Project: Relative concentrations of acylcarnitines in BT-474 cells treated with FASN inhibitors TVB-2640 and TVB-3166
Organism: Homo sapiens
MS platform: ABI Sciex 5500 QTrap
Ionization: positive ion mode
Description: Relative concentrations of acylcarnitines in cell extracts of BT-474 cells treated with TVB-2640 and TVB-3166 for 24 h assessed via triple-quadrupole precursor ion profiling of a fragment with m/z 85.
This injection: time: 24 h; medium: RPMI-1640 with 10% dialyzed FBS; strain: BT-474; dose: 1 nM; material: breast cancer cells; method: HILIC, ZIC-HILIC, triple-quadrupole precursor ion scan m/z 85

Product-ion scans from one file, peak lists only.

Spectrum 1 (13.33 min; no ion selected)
strong (>30%): 202.3 205.2 207.9 208.3 226.4 245.0 252.0 252.2 258.3 288.1 296.0 341.2 377.3
medium (5-30%): 201.0 211.3 214.5 220.4 229.1 230.1 245.4 250.8 256.2 256.4 278.1 299.8 401.2 408.3 420.2

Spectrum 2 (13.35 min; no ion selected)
strong (>30%): 191.3 193.0 194.8 195.8 204.0 204.9 206.2 208.0 208.2 208.5 213.1 227.5 227.8 230.7 245.0 257.2 284.9 299.4 316.7 344.3 366.0 368.2 420.1 422.5 427.3
medium (5-30%): 228.0 243.4 273.0

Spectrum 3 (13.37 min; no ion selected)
strong (>30%): 194.3 202.1 203.2 208.3 210.8 211.2 211.5 212.8 213.5 228.3 234.9 241.4 244.3 262.0 267.0 275.9 382.6
medium (5-30%): 199.8 202.5 206.8 209.4 212.3 227.1 249.9 263.2 270.5 273.2 283.5

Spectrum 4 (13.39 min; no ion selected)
strong (>30%): 207.8 211.1 218.1 325.1
medium (5-30%): 186.5 190.1 202.0 209.0 211.7 213.1 216.4 216.9 221.0 227.8 228.0 228.4 230.9 245.3 252.2 253.2 267.0 267.9 278.3 286.6 319.5 322.1 344.3 384.4

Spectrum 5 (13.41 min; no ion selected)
strong (>30%): 191.0 193.7 197.1 200.7 202.0 202.3 203.0 207.9 210.8 211.0 212.2 216.6 229.3 230.2 240.4 258.4 274.9 279.8 287.5 290.4 311.0 342.6 343.5 399.9 419.2

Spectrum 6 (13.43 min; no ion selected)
strong (>30%): 185.2 277.2 290.0
medium (5-30%): 189.1 191.2 199.6 200.5 208.2 208.5 211.2 213.1 214.2 216.7 227.7 245.6 245.8 246.0 247.0 254.9 266.7 267.9 300.5 301.0 309.5 312.4 343.3 355.4 405.4

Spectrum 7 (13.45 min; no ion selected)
strong (>30%): 185.2 188.0 188.3 188.8 202.5 211.1 212.2 217.2 220.0 235.5 247.4 258.5 280.4 291.8 297.0 313.4 330.4 360.1 376.7 381.9
medium (5-30%): 193.1 197.4 204.0 204.5 208.2 216.6 229.8 246.4

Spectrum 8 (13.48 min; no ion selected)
strong (>30%): 187.5 198.9 201.7 202.8 203.0 208.4 210.1 210.8 214.1 215.0 215.2 227.2 228.0 239.0 243.0 244.1 261.1 264.9 269.3 273.2 273.4 289.4 335.7
medium (5-30%): 186.1 187.1 197.4 198.4 201.3

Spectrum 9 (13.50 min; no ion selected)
strong (>30%): 188.1 202.0 208.1 208.3 210.9 225.9 231.2 251.8 252.0 255.1 268.1 275.3 280.1 281.3 288.6 357.8
medium (5-30%): 186.8 209.5 211.5 212.4 234.2 239.3 244.8 245.2 254.1 267.3 294.4 295.4

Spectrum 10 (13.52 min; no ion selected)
strong (>30%): 185.3 196.3 208.1 211.2 213.0 232.1 316.4 359.3 419.5
medium (5-30%): 187.5 195.0 199.6 202.2 202.9 208.5 210.9 211.4 216.1 219.7 229.5 231.4 236.3 243.4 246.1 252.4 252.8 285.4 343.3

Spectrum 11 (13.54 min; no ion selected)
strong (>30%): 186.0 186.3 202.2 210.9 213.4 219.3 227.3 241.2 264.7 291.1 311.1
medium (5-30%): 187.1 190.3 195.8 198.9 199.1 205.6 208.0 208.8 211.4 217.7 225.6 227.0 227.8 251.3 274.1 286.5 288.0

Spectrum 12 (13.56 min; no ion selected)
strong (>30%): 213.0 255.0 268.4 272.1 275.9 277.4 280.2 290.2 339.8 352.4 356.8
medium (5-30%): 187.3 190.0 195.6 202.1 202.5 207.6 208.2 211.0 211.3 216.3 218.4 224.9 225.9 228.8 231.1 241.1 253.3
